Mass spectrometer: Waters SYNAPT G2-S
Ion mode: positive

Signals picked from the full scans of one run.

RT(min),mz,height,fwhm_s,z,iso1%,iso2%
1.34,176.068,8.5e2,13,-,-,-
1.34,379.084,7.5e2,28,-,-,-
1.34,273.059,7.4e2,28,-,-,-
1.34,185.092,6.6e2,20,-,-,-
1.34,209.190,5.7e2,48,-,-,-
1.34,209.154,4.6e2,43,-,-,-
1.39,143.002,6.6e2,25,-,-,-
1.39,261.098,6.4e2,28,-,-,-
1.39,187.126,3.1e2,36,-,-,-
1.47,261.083,7.8e2,35,-,-,-
1.47,140.082,6.6e2,16,-,-,-
1.47,359.036,6.0e2,21,-,-,-
1.47,235.169,4.7e2,28,-,-,-
1.47,236.939,2.8e2,16,-,-,-
1.47,170.998,2.1e2,28,-,-,-
1.53,249.053,8.1e2,13,-,-,-
1.53,230.113,7.9e2,16,-,-,-
1.53,159.957,7.4e2,31,-,-,-
1.53,126.972,7.3e2,40,-,-,-
1.53,142.966,3.5e2,31,-,-,-
1.61,202.070,1.0e3,12,-,-,-
1.61,289.090,9.6e2,20,-,-,-
1.67,141.959,7.3e2,35,-,-,-
1.67,139.989,4.1e2,43,-,-,-
1.81,237.087,1.1e3,20,-,-,-
1.81,186.020,1.1e3,29,-,-,-
1.81,197.042,9.7e2,28,-,-,-
1.81,217.155,7.8e2,32,-,-,-
1.87,162.022,1.1e3,29,-,-,-
1.87,270.095,1.0e3,29,-,-,-
1.87,178.086,9.8e2,29,-,-,-
1.95,253.068,8.6e2,25,-,-,-
1.95,141.091,7.3e2,21,-,-,-
2.01,141.055,8.3e2,41,-,-,-
2.09,260.058,7.2e2,64,-,-,-
2.09,244.062,6.7e2,40,-,-,-
2.15,443.188,8.7e2,66,-,-,-
2.15,177.091,8.5e2,44,-,-,-
2.21,175.112,1.0e3,49,-,-,-
2.21,133.086,7.7e2,29,-,-,-
2.21,153.091,7.6e2,49,-,-,-
2.43,401.178,1.1e3,44,-,-,-
2.43,355.136,1.1e3,29,-,-,-
2.43,211.131,1.1e3,29,-,-,-
2.43,209.154,9.9e2,61,-,-,-
2.43,353.157,9.1e2,29,-,-,-
2.43,351.141,5.8e2,65,-,-,-
2.49,170.096,9.6e2,65,-,-,-
2.49,417.173,8.1e2,37,-,-,-
2.57,123.117,1.1e3,57,-,-,-
2.57,195.101,1.0e3,24,-,-,-
2.57,365.121,9.3e2,29,-,-,-
2.57,403.194,8.9e2,49,-,-,-
2.57,229.087,8.3e2,24,-,-,-
2.57,251.163,7.5e2,17,-,-,-
2.57,139.112,7.3e2,20,-,-,-
2.57,433.137,3.7e2,29,-,-,-
2.63,109.102,8.3e2,101,-,-,-
2.63,141.018,6.3e2,33,-,-,-
2.63,413.180,3.9e2,32,-,-,-
2.69,223.132,8.7e2,20,-,-,-
2.69,171.149,8.0e2,133,-,-,-
2.69,453.171,6.1e2,33,-,-,-
2.77,439.126,1.0e3,53,-,-,-
2.77,157.102,6.2e2,50,-,-,-
2.82,181.122,1.0e3,24,-,-,-
2.82,237.221,5.0e2,105,-,-,-
2.90,220.096,8.7e2,28,-,-,-
2.90,175.148,5.8e2,68,-,-,-
2.90,283.113,4.8e2,53,-,-,-
2.90,183.137,4.5e2,28,-,-,-
2.90,182.057,4.4e2,24,-,-,-
2.90,263.128,4.1e2,61,-,-,-
2.96,281.136,1.1e3,13,-,-,-
2.96,201.164,9.2e2,57,-,-,-
2.96,219.175,7.7e2,40,-,-,-
2.96,337.164,7.6e2,37,-,-,-
2.96,161.132,6.6e2,65,-,-,-
2.96,237.149,5.4e2,77,-,-,-
2.96,454.212,5.3e2,24,-,-,-
2.96,307.151,5.1e2,90,-,-,-
2.96,451.157,3.7e2,45,-,-,-
2.96,134.060,3.1e2,40,-,-,-
3.04,405.113,7.6e2,28,-,-,-
3.04,217.122,6.7e2,45,-,-,-
3.04,313.077,6.1e2,88,-,-,-
3.04,332.151,6.0e2,57,-,-,-
3.04,339.178,5.4e2,36,-,-,-
3.10,162.112,8.7e2,20,-,-,-
3.10,252.123,8.4e2,25,-,-,-
3.10,201.956,5.3e2,48,-,-,-
3.10,323.158,5.1e2,20,-,-,-
3.16,136.049,5.3e2,52,-,-,-
3.16,441.138,4.6e2,20,-,-,-
3.16,297.167,3.9e2,25,-,-,-
3.16,223.205,3.4e2,76,-,-,-
3.24,288.128,1.1e3,28,-,-,-
3.24,275.126,8.6e2,28,-,-,-
3.24,232.996,5.7e2,48,-,-,-
3.24,112.956,5.4e2,93,-,-,-
3.24,145.065,4.3e2,20,-,-,-
3.24,124.956,4.1e2,73,-,-,-
3.30,253.104,1.1e3,82,-,-,-
3.30,188.072,9.8e2,23,-,-,-
3.30,179.065,9.6e2,28,-,-,-
3.30,455.224,9.3e2,35,-,-,-
3.30,110.009,6.9e2,93,-,-,-
3.30,141.091,5.5e2,33,-,-,-
3.30,251.237,3.2e2,64,-,-,-
3.38,353.120,7.7e2,25,-,-,-
3.38,136.931,6.6e2,96,-,-,-
3.38,114.971,6.4e2,93,-,-,-
3.38,325.161,6.4e2,21,-,-,-
3.38,210.118,4.7e2,33,-,-,-
3.38,130.967,4.3e2,98,-,-,-
3.38,207.112,4.0e2,28,-,-,-
3.43,233.153,1.0e3,89,-,-,-
3.43,239.126,1.0e3,20,-,-,-
3.43,373.182,9.9e2,33,-,-,-
3.43,280.095,2.1e2,48,-,-,-
3.51,309.167,1.1e3,20,-,-,-
3.51,122.027,8.9e2,20,-,-,-
3.51,223.907,4.3e2,48,-,-,-
3.57,100.957,6.0e2,113,-,-,-
3.57,158.961,5.2e2,93,-,-,-
3.57,219.064,4.6e2,45,-,-,-
3.57,379.138,3.1e2,32,-,-,-
3.57,203.142,2.2e2,20,-,-,-
3.63,137.096,1.0e3,15,-,-,-
3.63,261.111,6.2e2,16,-,-,-
3.63,431.187,5.5e2,52,-,-,-
3.63,209.928,4.2e2,61,-,-,-
3.63,110.976,2.8e2,25,-,-,-
3.71,190.933,9.5e2,81,-,-,-
3.71,153.056,9.0e2,23,-,-,-
3.71,383.164,5.6e2,41,-,-,-
3.71,195.101,4.6e2,45,-,-,-
3.71,116.951,2.9e2,73,-,-,-
3.71,138.988,2.3e2,32,-,-,-
3.76,115.965,8.5e2,113,-,-,-
3.76,261.130,3.4e2,16,-,-,-
3.84,405.115,1.0e3,21,-,-,-
3.84,131.951,7.7e2,68,-,-,-
3.84,421.110,6.4e2,36,-,-,-
3.84,153.127,6.2e2,12,-,-,-
3.84,455.188,5.6e2,81,-,-,-
3.84,243.101,4.0e2,43,-,-,-
3.84,273.112,3.7e2,31,-,-,-
3.84,181.073,3.5e2,36,-,-,-
3.84,147.045,3.3e2,28,-,-,-
3.90,103.956,4.7e2,40,-,-,-
3.90,102.013,3.6e2,76,-,-,-
3.98,236.939,6.6e2,43,-,-,-
3.98,117.935,6.6e2,61,-,-,-
3.98,191.940,6.4e2,73,-,-,-
3.98,268.910,6.4e2,36,-,-,-
3.98,218.928,6.3e2,73,-,-,-
3.98,291.125,5.7e2,48,-,-,-
3.98,141.984,5.4e2,105,-,-,-
3.98,181.933,4.5e2,73,-,-,-
3.98,223.906,4.3e2,28,-,-,-
3.98,147.081,4.2e2,33,-,-,-
3.98,411.124,2.9e2,36,-,-,-
3.98,214.917,2.2e2,25,-,-,-
4.04,247.129,7.1e2,45,-,-,-
4.04,209.939,6.2e2,71,-,-,-
4.04,245.117,4.9e2,12,-,-,-
4.04,523.252,4.6e2,16,-,-,-
4.10,182.058,5.6e2,23,-,-,-
4.10,192.948,4.5e2,68,-,-,-
4.10,209.190,4.3e2,84,-,-,-
4.10,101.940,3.9e2,80,-,-,-
4.10,411.160,3.4e2,16,-,-,-
4.10,282.222,2.8e2,53,-,-,-
4.10,173.983,2.3e2,28,-,-,-
4.18,221.154,5.0e2,89,-,-,-
4.18,358.151,4.6e2,25,-,-,-
4.18,297.167,3.9e2,31,-,-,-
4.23,142.966,9.5e2,101,-,-,-
4.23,151.922,6.4e2,69,-,-,-
4.23,219.102,5.7e2,20,-,-,-
4.23,167.917,4.8e2,73,-,-,-
4.23,208.944,4.7e2,81,-,-,-
4.23,179.917,2.7e2,56,-,-,-
4.23,207.110,2.4e2,28,-,-,-
4.31,457.205,7.9e2,16,-,-,-
4.37,125.059,2.7e2,53,-,-,-
4.51,195.115,1.1e3,25,-,-,-
4.51,309.132,5.3e2,28,-,-,-
4.57,114.957,4.9e2,20,-,-,-
4.57,283.118,4.0e2,28,-,-,-
4.78,235.131,6.9e2,31,-,-,-
4.78,251.124,6.4e2,36,-,-,-
4.84,165.090,8.1e2,12,-,-,-
4.84,409.146,6.6e2,12,-,-,-
4.84,430.176,5.3e2,28,-,-,-
4.84,245.894,4.8e2,59,-,-,-
4.84,123.117,3.2e2,31,-,-,-
4.84,307.113,3.1e2,36,-,-,-
4.84,111.968,2.4e2,31,-,-,-
